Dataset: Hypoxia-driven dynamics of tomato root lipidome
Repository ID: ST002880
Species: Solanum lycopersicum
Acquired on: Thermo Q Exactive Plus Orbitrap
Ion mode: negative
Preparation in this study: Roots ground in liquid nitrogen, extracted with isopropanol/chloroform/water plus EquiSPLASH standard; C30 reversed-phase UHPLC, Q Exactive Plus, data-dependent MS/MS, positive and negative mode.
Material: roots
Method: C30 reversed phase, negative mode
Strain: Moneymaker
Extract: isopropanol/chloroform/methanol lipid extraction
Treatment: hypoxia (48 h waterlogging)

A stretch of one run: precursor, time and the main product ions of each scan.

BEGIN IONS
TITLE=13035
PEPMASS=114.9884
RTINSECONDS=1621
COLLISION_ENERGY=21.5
51.9340 5
68.9942 100
97.9298 18
99.9243 73
114.9887 10
END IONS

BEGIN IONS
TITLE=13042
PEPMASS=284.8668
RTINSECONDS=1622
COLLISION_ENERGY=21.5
55.9923 4
62.9329 4
71.0605 5
84.0506 4
112.9840 17
248.0018 4
252.8766 100
END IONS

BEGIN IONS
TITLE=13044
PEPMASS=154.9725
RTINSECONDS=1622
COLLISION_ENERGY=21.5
58.9899 14
60.9856 25
68.9942 15
71.0757 1
101.0369 1
111.0435 1
111.0801 1
112.9841 100
113.0234 1
154.9729 4
END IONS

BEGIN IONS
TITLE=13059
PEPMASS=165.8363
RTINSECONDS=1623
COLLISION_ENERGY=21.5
61.9076 3
65.1463 3
70.8759 18
72.0777 3
74.4923 3
78.7786 3
110.2339 4
165.8364 100
END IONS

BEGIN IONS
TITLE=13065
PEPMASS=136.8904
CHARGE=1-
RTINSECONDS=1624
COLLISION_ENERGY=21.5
52.9984 2
63.9856 2
70.9519 6
70.9561 9
89.0804 3
93.0332 12
93.0442 5
136.8905 100
END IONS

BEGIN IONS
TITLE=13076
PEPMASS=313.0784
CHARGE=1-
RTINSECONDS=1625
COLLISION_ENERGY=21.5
51.9224 3
75.0072 8
91.0205 100
163.8394 4
297.0461 7
END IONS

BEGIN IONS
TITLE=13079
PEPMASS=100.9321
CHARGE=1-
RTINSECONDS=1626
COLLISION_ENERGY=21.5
57.0330 3
100.9321 100
END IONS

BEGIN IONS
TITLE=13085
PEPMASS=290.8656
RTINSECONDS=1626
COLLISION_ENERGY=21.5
59.0783 2
70.9088 2
70.9107 4
70.9145 10
112.9841 7
164.8884 9
258.8755 100
290.8653 3
END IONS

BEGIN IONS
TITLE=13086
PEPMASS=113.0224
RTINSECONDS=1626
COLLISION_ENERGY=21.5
59.0487 2
68.9942 100
69.9754 2
END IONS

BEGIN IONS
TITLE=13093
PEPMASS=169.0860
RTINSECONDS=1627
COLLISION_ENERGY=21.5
70.9122 5
71.0486 11
83.0486 7
115.9974 5
125.0957 100
169.0858 38
END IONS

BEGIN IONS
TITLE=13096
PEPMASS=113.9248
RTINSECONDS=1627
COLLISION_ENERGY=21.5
59.0486 5
63.8960 3
68.9942 100
69.9976 91
113.9248 24
END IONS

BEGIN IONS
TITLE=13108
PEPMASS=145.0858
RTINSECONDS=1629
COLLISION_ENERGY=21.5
83.0486 17
99.0802 5
99.9243 4
100.9320 39
101.0594 13
101.9321 3
115.9193 100
116.9195 9
116.9271 4
135.9780 3
145.0856 9
END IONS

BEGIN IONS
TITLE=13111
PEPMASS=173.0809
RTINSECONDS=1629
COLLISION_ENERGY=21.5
59.0123 11
61.9867 6
111.0801 60
129.0904 9
129.8777 15
173.0807 100
END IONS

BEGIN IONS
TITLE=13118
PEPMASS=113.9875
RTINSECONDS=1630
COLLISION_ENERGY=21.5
61.0020 2
68.9942 99
69.9976 100
97.9037 2
97.9298 4
113.9876 19
END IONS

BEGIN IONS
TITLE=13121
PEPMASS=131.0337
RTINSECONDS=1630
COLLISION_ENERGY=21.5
77.9282 23
85.0642 45
87.0436 100
99.9243 53
113.9247 67
131.0336 53
END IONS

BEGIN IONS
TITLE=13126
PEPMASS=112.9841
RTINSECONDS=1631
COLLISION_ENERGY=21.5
59.0487 2
68.9942 100
112.9842 9
END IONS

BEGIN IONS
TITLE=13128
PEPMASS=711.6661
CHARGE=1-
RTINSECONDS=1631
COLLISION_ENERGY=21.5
70.9135 4
70.9177 2
79.0762 5
135.9242 1
667.6779 4
711.6656 100
END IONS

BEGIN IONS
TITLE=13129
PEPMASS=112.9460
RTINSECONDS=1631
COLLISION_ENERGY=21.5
59.0487 2
68.9942 100
END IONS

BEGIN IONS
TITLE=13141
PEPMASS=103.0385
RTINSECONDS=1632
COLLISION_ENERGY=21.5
57.0330 100
59.0486 30
61.9868 8
103.0387 20
END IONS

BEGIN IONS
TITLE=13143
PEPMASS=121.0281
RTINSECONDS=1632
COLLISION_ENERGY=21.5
60.4180 3
70.5081 17
70.5122 7
82.3750 3
87.6335 3
87.8032 3
90.1085 3
98.2991 3
121.0281 100
END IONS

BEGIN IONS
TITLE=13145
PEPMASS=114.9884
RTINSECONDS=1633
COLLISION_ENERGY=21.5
68.9942 100
97.9299 15
99.9244 63
99.9304 10
114.9881 16
END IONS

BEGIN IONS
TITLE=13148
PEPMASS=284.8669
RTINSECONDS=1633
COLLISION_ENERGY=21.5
75.1102 3
112.9842 34
153.8052 4
158.8893 7
201.9362 4
223.0264 4
252.8511 7
252.8767 100
END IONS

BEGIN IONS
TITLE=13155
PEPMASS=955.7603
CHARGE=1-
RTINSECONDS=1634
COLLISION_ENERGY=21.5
77.0452 41
92.0762 37
179.0626 41
189.0404 41
206.0347 43
224.1883 51
248.1270 47
342.3325 40
353.3428 100
605.9286 53
631.6560 45
739.8561 46
851.5543 49
874.6830 51
END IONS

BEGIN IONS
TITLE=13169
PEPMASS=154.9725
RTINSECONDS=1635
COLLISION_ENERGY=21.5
58.9899 13
60.9856 28
68.9942 18
101.0369 2
111.0800 2
112.9842 100
154.9724 4
END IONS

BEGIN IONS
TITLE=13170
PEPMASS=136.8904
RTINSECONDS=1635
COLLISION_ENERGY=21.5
93.0330 13
93.0444 3
136.8905 100
END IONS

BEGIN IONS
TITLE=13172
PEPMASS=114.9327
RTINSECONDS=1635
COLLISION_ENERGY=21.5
68.9943 70
82.0574 5
97.9297 11
99.9243 40
102.8534 5
114.9326 100
END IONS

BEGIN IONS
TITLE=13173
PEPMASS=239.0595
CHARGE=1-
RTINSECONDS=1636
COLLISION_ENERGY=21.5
92.8623 5
102.9553 5
177.9546 4
178.9562 4
195.1382 34
206.8980 9
206.9417 11
223.0077 8
223.0280 100
END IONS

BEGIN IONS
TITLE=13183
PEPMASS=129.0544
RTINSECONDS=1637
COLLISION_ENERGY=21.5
61.9866 100
84.9368 27
85.0278 81
101.0230 28
129.0539 36
END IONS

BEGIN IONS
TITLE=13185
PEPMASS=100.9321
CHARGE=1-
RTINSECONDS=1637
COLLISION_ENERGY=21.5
54.9810 2
100.9320 100
END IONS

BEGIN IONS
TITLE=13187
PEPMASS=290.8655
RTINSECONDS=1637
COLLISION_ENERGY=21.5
112.9841 7
164.8875 14
258.8475 3
258.8757 100
END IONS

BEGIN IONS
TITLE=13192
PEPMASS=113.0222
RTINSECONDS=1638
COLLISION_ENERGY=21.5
59.0487 1
68.9942 100
END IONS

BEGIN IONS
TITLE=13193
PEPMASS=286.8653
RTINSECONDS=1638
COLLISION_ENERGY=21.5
75.9814 5
112.9842 18
139.8523 5
160.8876 9
169.9668 5
223.0271 6
254.8749 100
END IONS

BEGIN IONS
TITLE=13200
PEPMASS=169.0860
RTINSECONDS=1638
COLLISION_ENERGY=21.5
71.0490 5
125.0958 100
169.0860 38
END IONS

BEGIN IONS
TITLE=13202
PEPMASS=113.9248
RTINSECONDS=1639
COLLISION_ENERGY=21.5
57.0331 3
59.0488 4
67.0351 2
68.9942 100
69.9976 85
97.9303 3
113.9248 30
END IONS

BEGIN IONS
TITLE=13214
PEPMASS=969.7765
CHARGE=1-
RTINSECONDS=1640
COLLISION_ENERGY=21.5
252.9990 87
305.8811 99
311.7315 94
313.6886 92
320.8274 89
598.4793 100
END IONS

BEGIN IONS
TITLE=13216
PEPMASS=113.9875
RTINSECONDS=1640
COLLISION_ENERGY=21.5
59.0487 5
68.9942 100
69.9976 93
97.9299 5
100.0813 2
113.9873 20
END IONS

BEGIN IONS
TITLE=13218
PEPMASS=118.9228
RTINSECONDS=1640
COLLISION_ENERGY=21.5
100.9248 7
118.9234 100
END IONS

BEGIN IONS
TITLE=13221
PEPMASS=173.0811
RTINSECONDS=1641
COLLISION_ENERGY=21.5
61.9868 10
104.0144 7
111.0800 62
129.8784 15
145.0860 9
173.0810 100
END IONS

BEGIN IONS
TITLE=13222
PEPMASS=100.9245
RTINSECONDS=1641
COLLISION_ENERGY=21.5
51.9359 4
100.9245 100
END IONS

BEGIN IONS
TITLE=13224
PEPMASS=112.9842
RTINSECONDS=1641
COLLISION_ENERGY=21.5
59.0487 2
68.9942 100
69.9958 2
112.9841 10
END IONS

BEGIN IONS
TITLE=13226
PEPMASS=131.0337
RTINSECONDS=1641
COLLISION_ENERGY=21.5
85.0643 40
87.0434 91
99.9244 54
113.9250 100
117.0829 29
131.0332 67
END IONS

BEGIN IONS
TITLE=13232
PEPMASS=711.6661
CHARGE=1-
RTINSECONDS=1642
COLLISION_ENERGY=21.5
70.9099 1
70.9160 4
79.0713 1
79.0762 5
121.0046 1
142.1561 1
322.1533 1
354.8597 1
667.6761 4
711.6660 100
END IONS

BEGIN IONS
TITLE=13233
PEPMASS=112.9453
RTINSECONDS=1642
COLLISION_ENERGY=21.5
59.0487 2
68.9942 100
END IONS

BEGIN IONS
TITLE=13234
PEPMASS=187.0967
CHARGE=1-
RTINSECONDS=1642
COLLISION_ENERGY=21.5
60.9245 2
71.0705 14
94.9947 3
125.0958 33
142.8970 10
143.8976 10
158.8917 13
159.8922 15
177.2203 3
187.0966 100
END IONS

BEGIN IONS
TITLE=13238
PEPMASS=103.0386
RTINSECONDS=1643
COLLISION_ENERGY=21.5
57.0331 100
59.0486 20
103.0386 14
END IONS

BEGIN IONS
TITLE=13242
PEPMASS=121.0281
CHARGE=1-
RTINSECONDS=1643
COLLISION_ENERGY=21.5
94.0278 3
115.0349 3
116.0681 3
121.0281 100
END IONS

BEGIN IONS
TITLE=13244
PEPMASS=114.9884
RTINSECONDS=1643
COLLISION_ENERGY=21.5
50.9687 6
68.9942 100
71.0487 8
97.9297 15
98.1341 6
99.9243 48
114.9881 16
END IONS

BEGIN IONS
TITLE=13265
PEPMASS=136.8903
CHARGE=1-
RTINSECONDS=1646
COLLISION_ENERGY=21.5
93.0331 11
93.0443 5
119.8422 2
136.8904 100
END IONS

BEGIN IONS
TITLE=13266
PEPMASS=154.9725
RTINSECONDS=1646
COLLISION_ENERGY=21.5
58.9900 12
60.9856 30
68.9942 18
70.9698 11
111.0802 3
112.9842 100
END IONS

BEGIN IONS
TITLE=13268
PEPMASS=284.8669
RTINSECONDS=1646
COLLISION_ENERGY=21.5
112.9841 20
158.8896 11
252.8768 100
284.8672 5
END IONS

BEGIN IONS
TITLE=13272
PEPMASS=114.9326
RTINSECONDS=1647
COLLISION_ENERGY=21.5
68.9942 98
97.9299 12
99.9242 37
114.9327 100
END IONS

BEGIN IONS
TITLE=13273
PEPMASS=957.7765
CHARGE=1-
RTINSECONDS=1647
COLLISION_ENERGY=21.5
70.2212 100
86.4758 11
97.8114 13
104.2321 11
146.5708 11
158.6117 11
166.8233 11
298.5286 12
384.2358 15
END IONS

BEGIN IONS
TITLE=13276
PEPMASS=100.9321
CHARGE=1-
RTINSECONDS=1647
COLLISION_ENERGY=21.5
57.0328 3
59.0318 3
65.0199 2
91.8924 3
100.9320 100
END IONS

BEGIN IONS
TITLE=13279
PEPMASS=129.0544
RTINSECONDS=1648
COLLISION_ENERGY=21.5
61.9867 89
85.0279 100
101.0230 67
END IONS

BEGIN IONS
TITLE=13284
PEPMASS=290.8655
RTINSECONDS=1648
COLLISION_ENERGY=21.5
70.9130 14
70.9166 5
112.9841 5
147.9214 2
164.8878 7
208.9152 2
258.8757 100
290.8663 4
END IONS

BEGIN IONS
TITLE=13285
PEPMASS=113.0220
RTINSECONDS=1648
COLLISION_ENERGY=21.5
59.0487 2
68.9942 100
69.9759 2
END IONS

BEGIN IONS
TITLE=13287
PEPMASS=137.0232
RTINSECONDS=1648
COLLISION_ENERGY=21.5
93.0331 100
93.0382 15
93.0444 37
133.1045 15
137.0230 91
END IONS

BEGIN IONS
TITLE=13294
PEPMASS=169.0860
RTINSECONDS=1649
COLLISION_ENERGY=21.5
71.0011 20
71.0484 11
97.0643 6
125.0593 7
125.0958 100
169.0859 39
END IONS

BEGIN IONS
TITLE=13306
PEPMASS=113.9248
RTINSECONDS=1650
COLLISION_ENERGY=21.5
57.0330 3
59.0487 5
68.9942 100
69.9975 89
113.9248 30
END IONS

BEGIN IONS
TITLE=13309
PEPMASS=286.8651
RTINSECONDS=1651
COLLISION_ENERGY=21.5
78.9461 4
112.9839 15
160.8877 9
254.8496 7
254.8752 100
END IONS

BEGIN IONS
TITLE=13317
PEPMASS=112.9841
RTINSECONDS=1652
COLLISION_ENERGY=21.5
59.0486 1
68.9942 100
70.8943 2
112.9841 10
END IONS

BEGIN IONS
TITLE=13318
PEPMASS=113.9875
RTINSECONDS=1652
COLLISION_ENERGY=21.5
57.0329 2
59.0485 4
68.9942 95
69.9974 100
97.9299 3
113.9875 17
END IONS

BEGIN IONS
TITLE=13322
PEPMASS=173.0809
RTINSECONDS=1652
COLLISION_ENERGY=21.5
59.0123 6
61.9868 10
98.9964 6
111.0802 55
112.9842 13
129.0538 7
129.8779 27
173.0808 100
END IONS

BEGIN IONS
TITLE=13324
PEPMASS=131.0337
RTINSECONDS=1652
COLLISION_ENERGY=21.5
53.0074 21
77.9930 19
85.0643 43
87.0435 100
91.9725 20
99.9242 36
113.9248 85
131.0334 36
END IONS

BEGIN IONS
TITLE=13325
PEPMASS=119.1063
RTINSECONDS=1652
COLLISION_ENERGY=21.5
61.9869 42
70.8917 32
100.9244 100
101.9224 46
END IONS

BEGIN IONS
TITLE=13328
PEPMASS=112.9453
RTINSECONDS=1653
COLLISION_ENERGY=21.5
57.0330 1
59.0487 2
68.9942 100
END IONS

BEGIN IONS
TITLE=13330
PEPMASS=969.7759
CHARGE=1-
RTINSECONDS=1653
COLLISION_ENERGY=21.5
71.0688 100
71.0729 75
183.0339 36
332.9735 42
472.1750 40
838.6348 46
END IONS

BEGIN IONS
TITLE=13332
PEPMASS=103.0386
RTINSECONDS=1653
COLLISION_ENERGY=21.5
57.0330 100
59.0486 19
61.9867 25
103.0384 38
END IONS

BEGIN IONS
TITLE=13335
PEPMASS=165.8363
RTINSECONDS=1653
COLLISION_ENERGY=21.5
65.9673 6
70.1589 54
77.4956 5
148.5476 6
165.8364 100
END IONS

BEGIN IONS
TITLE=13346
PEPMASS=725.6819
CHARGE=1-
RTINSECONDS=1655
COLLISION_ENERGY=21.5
241.7396 1
251.1699 1
681.6923 4
725.6814 100
END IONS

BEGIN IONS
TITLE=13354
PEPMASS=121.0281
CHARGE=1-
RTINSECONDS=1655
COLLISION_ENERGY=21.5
53.0072 4
66.1100 3
71.1794 6
71.1833 12
92.3314 3
108.5167 3
116.4500 4
118.8561 3
121.0281 100
END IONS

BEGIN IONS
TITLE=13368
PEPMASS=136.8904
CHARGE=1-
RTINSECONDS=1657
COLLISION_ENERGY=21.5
59.0382 2
93.0330 10
93.0441 8
136.8904 100
END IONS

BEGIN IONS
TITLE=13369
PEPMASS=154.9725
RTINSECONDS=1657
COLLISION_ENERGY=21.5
58.9900 12
60.9856 24
68.9942 15
111.0800 2
112.9842 100
154.9727 2
END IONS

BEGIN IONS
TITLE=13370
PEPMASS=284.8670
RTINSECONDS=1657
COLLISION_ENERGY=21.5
79.9571 3
95.0990 3
112.9841 30
158.8896 8
223.0283 4
252.8769 100
284.8672 4
END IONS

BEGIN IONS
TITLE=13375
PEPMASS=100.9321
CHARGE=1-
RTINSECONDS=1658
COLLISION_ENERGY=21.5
99.9243 30
100.9245 43
100.9321 100
100.9445 31
101.0228 3
END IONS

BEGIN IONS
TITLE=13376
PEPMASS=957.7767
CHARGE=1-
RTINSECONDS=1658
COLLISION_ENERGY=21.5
70.8774 100
115.9415 16
307.2446 16
727.1509 19
END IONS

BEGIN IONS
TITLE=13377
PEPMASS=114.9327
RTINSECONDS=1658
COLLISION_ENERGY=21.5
53.9420 4
68.9942 82
86.9027 5
97.9298 12
99.9242 41
114.9327 100
END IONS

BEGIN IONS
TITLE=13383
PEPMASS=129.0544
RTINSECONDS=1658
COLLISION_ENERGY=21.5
50.9818 40
61.9869 46
85.0279 100
109.9592 37
109.9724 40
END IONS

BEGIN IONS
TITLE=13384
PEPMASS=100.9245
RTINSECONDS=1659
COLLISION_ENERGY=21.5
99.9243 32
100.9245 46
100.9321 100
100.9444 36
END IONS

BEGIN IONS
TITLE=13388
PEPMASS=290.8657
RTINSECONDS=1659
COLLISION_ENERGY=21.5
70.9140 9
70.9171 2
112.9842 4
124.9947 2
164.8879 10
258.8477 3
258.8756 100
290.8642 3
END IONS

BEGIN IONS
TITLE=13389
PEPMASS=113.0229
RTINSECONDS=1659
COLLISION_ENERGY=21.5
59.0487 2
68.9942 100
END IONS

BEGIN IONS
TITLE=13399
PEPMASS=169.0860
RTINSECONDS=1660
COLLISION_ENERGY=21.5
71.0486 7
71.9385 4
125.0592 6
125.0958 100
169.0856 33
END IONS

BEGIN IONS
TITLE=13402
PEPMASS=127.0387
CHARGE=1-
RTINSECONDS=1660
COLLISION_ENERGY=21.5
50.4055 24
51.7359 23
71.1813 100
71.1851 60
72.1771 33
83.0485 60
84.9895 26
96.5350 23
127.0389 36
END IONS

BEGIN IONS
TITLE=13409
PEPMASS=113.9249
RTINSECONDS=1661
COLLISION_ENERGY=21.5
59.0486 4
65.0035 2
68.9942 100
69.9976 87
70.0281 3
76.0881 2
97.9295 3
113.9248 30
END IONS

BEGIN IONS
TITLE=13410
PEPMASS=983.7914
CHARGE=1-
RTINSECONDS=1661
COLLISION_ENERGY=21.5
101.9977 89
175.1006 77
227.7699 88
388.7216 84
498.8595 88
498.9383 100
691.5153 98
748.2089 97
787.4587 93
909.6484 94
END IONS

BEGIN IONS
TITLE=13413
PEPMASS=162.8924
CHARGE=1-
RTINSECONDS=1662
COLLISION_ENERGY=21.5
90.0394 2
101.9229 3
118.9233 4
118.9914 10
119.0491 4
162.8925 100
END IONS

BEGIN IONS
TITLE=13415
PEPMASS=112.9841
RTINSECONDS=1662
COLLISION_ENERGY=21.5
59.0487 2
68.9942 100
112.9842 10
END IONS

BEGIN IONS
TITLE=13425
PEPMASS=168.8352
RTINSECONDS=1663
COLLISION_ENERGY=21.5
71.0488 7
125.0958 100
168.8351 89
END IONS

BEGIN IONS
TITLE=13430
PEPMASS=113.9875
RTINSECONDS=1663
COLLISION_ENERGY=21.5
57.0330 2
59.0487 4
68.9942 100
69.9976 87
77.0573 2
97.9297 4
113.9875 16
END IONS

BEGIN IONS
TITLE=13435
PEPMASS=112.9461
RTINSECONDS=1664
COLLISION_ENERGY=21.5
59.0487 2
68.9942 100
END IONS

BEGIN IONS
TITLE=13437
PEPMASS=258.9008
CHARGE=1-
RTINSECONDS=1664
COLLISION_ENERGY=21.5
62.0826 2
71.0696 12
112.9843 5
115.9202 3
146.9590 3
164.8882 21
200.8580 100
END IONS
